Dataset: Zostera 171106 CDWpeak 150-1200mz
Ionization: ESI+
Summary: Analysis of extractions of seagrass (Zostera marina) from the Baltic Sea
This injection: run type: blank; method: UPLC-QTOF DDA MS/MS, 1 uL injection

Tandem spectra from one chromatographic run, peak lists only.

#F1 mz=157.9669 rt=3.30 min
155.007:100

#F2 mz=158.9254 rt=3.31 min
156.090:100 157.088:69

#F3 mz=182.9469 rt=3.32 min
181.108:100 153.090:91 179.115:91 155.088:86 155.094:86 163.099:79 155.081:78 155.124:77 162.032:72

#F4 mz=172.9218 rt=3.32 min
158.002:100 158.960:16 154.128:5 154.963:4 154.995:3 156.959:3

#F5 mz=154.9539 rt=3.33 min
154.990:100 155.124:75 155.132:22 154.123:17 153.996:17 154.006:8 155.086:6 153.990:5 155.076:4 154.969:4 154.015:3 154.028:3 155.093:3 155.153:2 155.060:2 153.974:2 154.048:2 153.959:2 154.072:2

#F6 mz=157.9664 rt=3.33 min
158.095:100 158.003:50 158.106:26 157.997:21 156.971:5 157.081:4 157.050:3 158.067:2 158.158:2 157.101:2 157.119:2 157.040:1 158.049:1 157.069:1 158.149:1

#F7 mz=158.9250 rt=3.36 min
157.033:100

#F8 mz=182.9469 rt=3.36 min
155.091:100 155.030:63 167.014:59 155.079:58 166.979:46 153.014:39 165.984:39

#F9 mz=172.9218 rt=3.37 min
158.004:100 158.964:16 154.968:7 158.952:4 155.971:3 156.965:3 158.104:3

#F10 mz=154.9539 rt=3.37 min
154.990:100 154.984:45 155.130:22 155.122:19 153.997:15 155.087:14 155.115:8 155.154:7 153.952:4 155.075:4 155.068:4 155.195:3 153.962:3 153.984:3 154.138:3 155.013:3

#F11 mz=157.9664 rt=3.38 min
158.096:100 158.002:65 157.049:3 157.000:2 157.093:2 156.996:1 157.078:1 157.063:1 157.084:1 157.098:1 158.060:1 158.156:1

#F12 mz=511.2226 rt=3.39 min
411.996:100 432.735:81 279.091:61 469.174:61 326.343:51 351.781:47 410.749:47 425.906:46 410.805:44 388.736:40 338.978:37 469.356:37 360.078:36 413.800:34 411.804:33 435.862:33 246.990:31 302.982:31 174.956:30 438.876:30 195.089:29 254.067:29 384.766:29 414.005:29 429.100:29 453.209:29 468.168:29 362.127:27 372.132:27 382.798:27 289.987:26 302.851:26 377.777:26 429.671:26

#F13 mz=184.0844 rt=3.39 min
155.084:100 165.982:48 169.979:35 182.124:35 167.120:34 166.070:32 181.099:29 166.053:28 165.915:26

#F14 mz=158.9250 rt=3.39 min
155.978:100

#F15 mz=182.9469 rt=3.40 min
155.095:100 167.013:83 165.063:78 155.063:64 155.087:62 159.974:49

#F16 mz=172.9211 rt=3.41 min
158.003:100 158.962:9 155.976:6 156.029:5 158.996:5 154.048:4 153.992:3 159.006:3

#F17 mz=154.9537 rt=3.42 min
154.989:100 155.091:19 155.152:16 153.997:15 154.965:9 155.124:8 155.071:7 155.132:7 155.116:3 154.120:3 153.957:3 154.039:3 154.956:3 154.067:2 154.096:2 154.060:2 155.018:2 155.062:2

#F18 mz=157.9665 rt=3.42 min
158.096:100 158.001:46 157.101:5 158.160:3 157.110:3 156.996:2 157.083:2 157.050:2 158.152:2 158.039:1 158.121:1 157.056:1 158.065:1 158.192:1 157.035:1 158.051:1

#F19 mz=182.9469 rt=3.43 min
155.091:100 165.052:51 151.106:47 178.998:46 177.925:41 167.015:35 162.020:24

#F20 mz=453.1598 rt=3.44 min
413.270:100 414.269:20 336.187:14 414.289:10 198.031:8 275.112:8 278.858:8 366.764:8 368.792:7 353.991:7 365.908:7 331.028:6 244.792:6 348.165:6 274.281:6 358.812:6 339.679:5 373.310:5 370.840:5 376.866:5 405.453:5 211.013:5 435.227:5 171.007:5 228.142:5 329.136:5 394.192:5 409.254:5 370.672:4 399.083:4 348.817:4 364.057:4 234.056:4 236.836:4 251.151:4 256.025:4

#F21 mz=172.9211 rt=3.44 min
158.002:100 158.962:8 152.043:7 159.104:5 170.847:5 154.995:4 158.950:4 159.023:4 152.058:3 154.963:3

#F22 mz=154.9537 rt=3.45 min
154.990:100 153.995:29 154.998:27 155.113:16 155.126:14 154.072:6 155.084:4 154.090:3 154.110:3 155.075:3 154.167:3 155.157:3 154.962:3

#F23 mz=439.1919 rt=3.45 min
312.840:100 313.949:96 173.044:85 340.812:84 397.296:80 338.794:75 359.887:69 381.936:65 249.008:62 359.738:62 356.986:55 397.277:53 399.217:53 272.985:51 321.812:47 356.252:47 285.172:44 292.329:44 321.876:44 389.867:44 155.039:42 229.895:42 311.945:42 347.860:42 317.109:40 339.811:40 266.165:38 280.770:36 281.980:36 359.134:36 381.157:36 247.136:35 339.790:35 355.756:35 364.880:35 398.274:35

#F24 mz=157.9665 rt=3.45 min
158.095:100 158.003:68 158.142:4 157.083:3 157.046:3 157.103:3 158.152:1 158.116:1 156.965:1 156.996:1 157.053:1

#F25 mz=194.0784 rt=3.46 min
155.974:100 154.965:79 154.990:53 151.979:29 153.956:24 152.961:23 154.979:22 152.973:14 156.970:13 179.994:13 153.978:11 152.997:10 151.948:10 153.987:8 153.945:7 156.983:6 179.984:6 151.968:5 156.000:5 152.979:5 153.995:5 151.941:4

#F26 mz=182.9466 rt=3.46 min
165.053:100 155.092:92 164.838:89 178.996:84 166.977:53 166.961:51

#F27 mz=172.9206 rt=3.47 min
158.002:100 158.956:6 155.975:4

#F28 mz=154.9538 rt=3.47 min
154.989:100 154.999:29 155.123:21 153.998:16 155.091:13 154.004:5 155.078:5 153.956:4 155.153:4 153.963:3 154.046:3 155.103:3 155.064:3 155.042:3 154.021:3 154.080:3 154.967:3

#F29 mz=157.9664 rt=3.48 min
153.052:100

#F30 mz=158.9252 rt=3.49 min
149.990:100

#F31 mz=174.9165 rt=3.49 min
158.004:100 157.997:41 158.964:17 156.993:5 155.097:5 159.039:4 154.978:3 161.086:3

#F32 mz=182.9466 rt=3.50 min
153.991:100 155.090:98 159.973:68

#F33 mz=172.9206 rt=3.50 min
158.005:100 157.996:69 158.959:18 159.070:9 155.089:7 153.031:7 155.978:6 149.984:4 154.016:4 154.972:4

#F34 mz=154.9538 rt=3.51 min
153.068:100 153.133:88

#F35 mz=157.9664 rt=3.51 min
158.097:100 158.003:60 157.085:10 157.102:6 157.054:4 158.152:3 158.118:3 156.997:1 157.039:1

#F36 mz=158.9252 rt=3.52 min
158.095:100 158.001:46 159.102:11 158.158:7 158.956:6 159.093:5 159.113:3 159.120:3 158.964:2 158.986:2 159.079:1 159.072:1

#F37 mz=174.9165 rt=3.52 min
158.002:100 158.967:13 156.977:5 159.969:5 155.087:4

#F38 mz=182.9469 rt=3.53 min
167.996:100 167.015:98 154.014:56 159.033:54 150.979:50 155.093:50 167.116:50

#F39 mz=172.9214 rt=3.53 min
158.002:100 159.007:10 155.977:5

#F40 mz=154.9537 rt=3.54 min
154.989:100 154.000:19 154.875:18 155.083:17 155.135:9 153.989:6 155.067:6 154.967:5 154.016:5 154.089:4 154.159:4 153.858:3 155.119:3 155.154:3
